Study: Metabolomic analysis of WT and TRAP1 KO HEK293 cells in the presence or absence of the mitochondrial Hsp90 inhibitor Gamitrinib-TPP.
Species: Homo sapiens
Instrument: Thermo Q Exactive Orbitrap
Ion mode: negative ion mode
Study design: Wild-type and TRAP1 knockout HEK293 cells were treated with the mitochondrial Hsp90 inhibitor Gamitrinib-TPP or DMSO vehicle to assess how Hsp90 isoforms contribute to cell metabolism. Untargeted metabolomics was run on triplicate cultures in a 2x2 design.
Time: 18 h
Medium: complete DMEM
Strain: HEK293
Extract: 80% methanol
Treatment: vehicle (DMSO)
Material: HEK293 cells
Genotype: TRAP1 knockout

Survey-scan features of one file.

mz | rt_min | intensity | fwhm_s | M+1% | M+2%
164.012 | 8.68 | 6.1e4 | 12 | - | -
437.049 | 8.68 | 6.0e4 | 12 | - | -
308.015 | 8.68 | 5.6e4 | 19 | - | -
247.994 | 8.68 | 5.1e4 | 19 | - | -
597.086 | 8.68 | 5.1e4 | 9 | - | -
114.060 | 8.68 | 4.7e4 | 12 | - | -
663.118 | 8.68 | 4.5e4 | 10 | - | -
399.019 | 8.68 | 4.4e4 | 12 | - | -
142.026 | 8.68 | 4.0e4 | 33 | - | -
233.155 | 8.68 | 3.9e4 | 7 | - | -
339.068 | 8.68 | 3.2e4 | 10 | - | -
339.123 | 8.68 | 3.2e4 | 6 | - | -
364.037 | 8.68 | 3.1e4 | 11 | - | -
152.065 | 8.68 | 2.8e4 | 20 | - | -
481.022 | 8.68 | 2.8e4 | 7 | - | -
347.083 | 8.68 | 2.4e4 | 10 | - | -
512.087 | 8.70 | 1.6e5 | 12 | - | -
226.012 | 8.70 | 1.4e5 | 19 | - | -
377.037 | 8.70 | 6.3e4 | 14 | - | -
594.093 | 8.70 | 6.2e4 | 11 | - | -
525.069 | 8.70 | 5.3e4 | 18 | - | -
216.013 | 8.70 | 4.1e4 | 76 | - | -
352.050 | 8.70 | 3.7e4 | 14 | - | -
506.070 | 8.70 | 3.5e4 | 10 | - | -
248.973 | 8.70 | 2.9e4 | 60 | - | -
280.057 | 8.70 | 2.8e4 | 11 | - | -
421.071 | 8.70 | 2.7e4 | 12 | - | -
419.021 | 8.70 | 2.5e4 | 11 | - | -
226.003 | 8.70 | 2.5e4 | 16 | - | -
541.042 | 8.70 | 2.5e4 | 11 | - | -
128.050 | 8.73 | 6.6e4 | 7 | - | -
528.061 | 8.73 | 4.4e4 | 9 | - | -
519.052 | 8.73 | 2.6e4 | 14 | - | -
185.994 | 8.75 | 3.1e5 | 22 | - | -
196.023 | 8.75 | 1.2e5 | 20 | - | -
208.029 | 8.75 | 7.6e4 | 13 | - | -
456.048 | 8.75 | 6.4e4 | 25 | - | -
459.040 | 8.75 | 4.8e4 | 14 | - | -
176.056 | 8.75 | 4.4e4 | 14 | - | -
329.997 | 8.75 | 4.3e4 | 23 | - | -
